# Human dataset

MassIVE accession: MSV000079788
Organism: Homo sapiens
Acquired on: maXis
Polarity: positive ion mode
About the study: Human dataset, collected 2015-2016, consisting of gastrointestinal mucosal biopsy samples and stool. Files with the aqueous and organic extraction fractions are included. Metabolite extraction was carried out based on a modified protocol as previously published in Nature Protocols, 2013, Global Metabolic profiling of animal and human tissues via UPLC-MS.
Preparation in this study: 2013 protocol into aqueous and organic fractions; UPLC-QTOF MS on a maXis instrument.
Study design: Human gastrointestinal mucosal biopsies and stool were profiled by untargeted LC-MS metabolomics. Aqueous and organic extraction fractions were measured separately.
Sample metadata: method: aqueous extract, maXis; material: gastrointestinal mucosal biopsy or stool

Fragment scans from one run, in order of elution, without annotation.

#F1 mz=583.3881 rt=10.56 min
-----
133.0944 : 12%
149.9242 : 11%
185.0075 : 11%
193.1022 : 12%
203.0807 : 11%
232.1226 : 12%
281.1691 : 11%
376.8117 : 11%
395.3459 : 11%
488.8348 : 13%
491.2567 : 21%
509.2357 : 12%
581.8837 : 11%
583.3885 : 100%
-----

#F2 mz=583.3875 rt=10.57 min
-----
168.9574 : 13%
188.1101 : 11%
203.1120 : 10%
285.9548 : 10%
290.1702 : 10%
307.9688 : 11%
336.9447 : 11%
419.3513 : 10%
424.0389 : 10%
455.9853 : 12%
551.3262 : 10%
558.0128 : 18%
581.3173 : 11%
583.3925 : 100%
-----

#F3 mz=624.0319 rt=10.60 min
-----
331.9535 : 2%
393.9693 : 4%
455.9862 : 3%
475.9911 : 4%
477.9872 : 6%
540.0039 : 11%
541.0052 : 2%
558.0158 : 5%
622.0284 : 100%
624.0366 : 2%
-----

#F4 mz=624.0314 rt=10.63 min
-----
331.9542 : 2%
393.9699 : 5%
413.9764 : 3%
415.9710 : 2%
455.9861 : 4%
475.9943 : 6%
477.9876 : 6%
540.0042 : 14%
541.0034 : 2%
558.0142 : 5%
622.0289 : 100%
624.0321 : 3%
-----

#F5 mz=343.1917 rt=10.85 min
-----
109.1048 : 9%
123.0160 : 11%
151.0092 : 9%
165.0228 : 15%
171.0350 : 14%
183.0351 : 12%
208.0312 : 10%
211.0685 : 12%
227.0537 : 10%
231.0839 : 9%
245.0840 : 12%
287.2442 : 10%
325.1797 : 10%
343.1925 : 100%
-----

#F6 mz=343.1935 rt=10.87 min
-----
105.0692 : 9%
110.9780 : 10%
117.0712 : 9%
131.0019 : 10%
145.1046 : 9%
165.0151 : 9%
173.0241 : 9%
205.0493 : 10%
215.1078 : 9%
227.0228 : 10%
263.0970 : 9%
319.1935 : 18%
337.2006 : 14%
343.1933 : 100%
-----

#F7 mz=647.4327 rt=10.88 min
-----
327.2150 : 7%
343.1930 : 100%
344.1975 : 18%
345.1991 : 3%
361.2039 : 20%
362.2039 : 3%
367.1918 : 2%
629.4490 : 3%
-----

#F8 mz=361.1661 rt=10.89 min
-----
130.9998 : 48%
143.0009 : 69%
151.0062 : 53%
154.9639 : 62%
154.9832 : 56%
166.9986 : 59%
170.9927 : 73%
177.0187 : 60%
179.0097 : 54%
185.0084 : 71%
189.0032 : 76%
211.0230 : 88%
319.1928 : 100%
337.2054 : 81%
-----

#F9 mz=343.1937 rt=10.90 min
-----
102.9500 : 6%
137.1310 : 7%
147.0070 : 10%
149.1303 : 7%
153.0192 : 10%
165.0248 : 7%
166.0690 : 7%
205.0151 : 6%
205.0612 : 11%
319.1931 : 23%
321.2223 : 21%
337.2049 : 37%
338.2075 : 9%
343.1915 : 100%
-----

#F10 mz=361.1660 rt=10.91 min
-----
131.0000 : 27%
142.9926 : 47%
165.0223 : 29%
167.0008 : 36%
176.9827 : 31%
177.0166 : 30%
179.0050 : 26%
182.9922 : 27%
184.9924 : 35%
185.0089 : 38%
211.0258 : 46%
319.1909 : 89%
320.1945 : 36%
337.2035 : 100%
-----

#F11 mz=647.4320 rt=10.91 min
-----
176.1532 : 3%
254.1594 : 3%
327.2156 : 9%
329.2100 : 4%
343.1920 : 100%
344.1969 : 18%
345.2200 : 8%
361.2047 : 27%
362.2063 : 7%
363.1574 : 5%
367.1929 : 7%
368.1974 : 5%
535.1426 : 3%
629.4680 : 5%
-----

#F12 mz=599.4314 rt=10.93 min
-----
319.1919 : 79%
320.1946 : 11%
331.2016 : 7%
337.2035 : 100%
338.2076 : 15%
343.1908 : 6%
344.1967 : 7%
355.2130 : 11%
361.2078 : 7%
371.2523 : 7%
389.2473 : 12%
447.2899 : 6%
505.3335 : 12%
557.9912 : 7%
-----

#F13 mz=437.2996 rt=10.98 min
-----
97.1027 : 7%
104.1022 : 6%
113.0003 : 100%
118.9272 : 6%
157.0143 : 10%
169.0248 : 77%
212.0953 : 8%
244.0551 : 6%
319.1916 : 8%
337.2091 : 14%
343.1894 : 10%
354.1985 : 6%
357.7506 : 6%
362.2895 : 7%
-----

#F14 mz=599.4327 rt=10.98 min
-----
175.1390 : 14%
319.1937 : 75%
320.1984 : 14%
331.2084 : 19%
337.2013 : 100%
338.2035 : 34%
339.2349 : 12%
341.3023 : 14%
355.2094 : 14%
356.4418 : 13%
447.2910 : 29%
456.2671 : 12%
505.3320 : 24%
563.3641 : 24%
-----

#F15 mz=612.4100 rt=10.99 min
-----
133.1035 : 11%
144.0755 : 12%
174.0938 : 12%
175.1273 : 12%
274.1161 : 11%
327.1858 : 11%
334.1643 : 17%
335.3793 : 11%
377.3875 : 12%
448.2764 : 12%
506.1685 : 11%
607.1741 : 11%
610.3972 : 16%
612.4088 : 100%
-----

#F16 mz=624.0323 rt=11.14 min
-----
393.9702 : 4%
413.9752 : 2%
415.9730 : 2%
455.9859 : 3%
475.9920 : 4%
477.9890 : 5%
540.0048 : 14%
541.0063 : 2%
558.0147 : 4%
622.0282 : 100%
624.0322 : 4%
-----

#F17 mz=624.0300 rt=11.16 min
-----
331.9527 : 2%
351.9572 : 2%
393.9693 : 3%
413.9737 : 3%
415.9708 : 2%
455.9841 : 3%
475.9939 : 6%
477.9881 : 6%
540.0048 : 15%
541.0076 : 3%
558.0155 : 5%
622.0286 : 100%
-----

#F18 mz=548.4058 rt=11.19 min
-----
155.0107 : 20%
223.9603 : 13%
230.8991 : 12%
232.9814 : 12%
245.0010 : 12%
313.2055 : 14%
331.2173 : 12%
334.1850 : 11%
376.3911 : 100%
377.3940 : 18%
394.3985 : 41%
400.1960 : 12%
474.3639 : 11%
481.0903 : 11%
-----

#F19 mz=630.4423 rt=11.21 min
-----
225.0517 : 11%
234.0884 : 11%
295.1936 : 30%
313.2031 : 100%
313.8147 : 12%
314.2067 : 13%
331.2155 : 66%
351.2243 : 13%
482.6849 : 11%
505.3065 : 11%
551.4288 : 12%
563.3853 : 13%
577.2551 : 11%
621.4416 : 15%
-----

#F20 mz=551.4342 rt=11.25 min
-----
119.0865 : 48%
225.0936 : 59%
243.8747 : 48%
257.2470 : 63%
293.1748 : 48%
294.2287 : 48%
295.1957 : 63%
323.9431 : 52%
331.2154 : 100%
376.3812 : 52%
377.3983 : 86%
385.9723 : 47%
422.8102 : 49%
475.3717 : 47%
-----

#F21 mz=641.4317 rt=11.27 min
-----
130.9995 : 9%
142.9835 : 10%
150.9836 : 9%
200.0235 : 9%
330.8859 : 10%
345.1982 : 18%
367.8945 : 9%
387.2406 : 13%
408.0174 : 11%
497.2460 : 15%
549.2391 : 9%
581.2547 : 9%
639.4246 : 14%
641.4271 : 100%
-----

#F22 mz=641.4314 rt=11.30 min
-----
165.9845 : 11%
181.0738 : 11%
188.1009 : 20%
203.1119 : 13%
262.1050 : 13%
279.9025 : 12%
282.0041 : 12%
285.9413 : 15%
331.2156 : 18%
345.2440 : 23%
353.2403 : 12%
411.1553 : 15%
504.2942 : 12%
641.4293 : 100%
-----

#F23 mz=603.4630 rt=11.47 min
-----
319.1969 : 3%
321.2082 : 64%
322.2113 : 19%
323.2173 : 4%
337.2057 : 5%
339.0192 : 3%
339.2198 : 100%
340.2249 : 22%
341.2203 : 5%
341.3030 : 4%
357.2302 : 24%
358.2357 : 3%
359.2315 : 3%
505.3495 : 3%
-----

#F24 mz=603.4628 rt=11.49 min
-----
297.1341 : 3%
319.1924 : 9%
321.2090 : 59%
322.2125 : 16%
323.2106 : 4%
324.2421 : 3%
337.2094 : 8%
339.2176 : 100%
340.2246 : 18%
342.2280 : 5%
357.2298 : 20%
358.2308 : 7%
394.8197 : 4%
475.0854 : 3%
-----

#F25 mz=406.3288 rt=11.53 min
-----
50.9654 : 14%
113.0004 : 19%
116.9216 : 13%
135.9218 : 13%
214.0911 : 13%
311.0955 : 13%
318.2443 : 14%
321.2094 : 100%
322.2128 : 27%
339.2204 : 96%
340.2179 : 28%
357.2305 : 28%
360.3231 : 22%
371.2203 : 24%
-----

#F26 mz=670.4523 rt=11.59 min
-----
184.0828 : 9%
271.1550 : 9%
365.9770 : 8%
372.1746 : 8%
404.9680 : 8%
413.1227 : 8%
513.3352 : 8%
537.2163 : 8%
563.2877 : 8%
572.5931 : 8%
613.2620 : 10%
622.0273 : 45%
623.0297 : 37%
670.4520 : 100%
-----

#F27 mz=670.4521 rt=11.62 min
-----
152.9857 : 9%
183.1283 : 10%
374.9718 : 9%
389.2578 : 9%
455.9872 : 9%
539.9931 : 14%
544.3483 : 9%
549.4866 : 10%
558.0242 : 12%
622.0264 : 61%
622.4119 : 9%
623.0259 : 26%
624.0349 : 13%
670.4502 : 100%
-----

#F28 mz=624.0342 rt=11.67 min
-----
331.9509 : 2%
351.9604 : 2%
393.9675 : 3%
413.9769 : 2%
415.9741 : 2%
455.9858 : 2%
475.9921 : 4%
477.9865 : 6%
540.0043 : 13%
558.0159 : 4%
622.0289 : 100%
624.0316 : 4%
-----

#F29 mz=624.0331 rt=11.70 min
-----
331.9514 : 2%
393.9695 : 4%
415.9716 : 2%
455.9850 : 3%
475.9918 : 3%
477.9885 : 5%
540.0052 : 13%
558.0157 : 4%
622.0289 : 100%
624.0327 : 4%
-----

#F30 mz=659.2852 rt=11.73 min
-----
112.0477 : 4%
175.1299 : 4%
207.0678 : 5%
234.1038 : 5%
238.9059 : 5%
331.2056 : 4%
371.2577 : 5%
389.2422 : 4%
389.2755 : 5%
439.8510 : 4%
455.1880 : 5%
563.3650 : 6%
613.4526 : 5%
659.2843 : 100%
-----
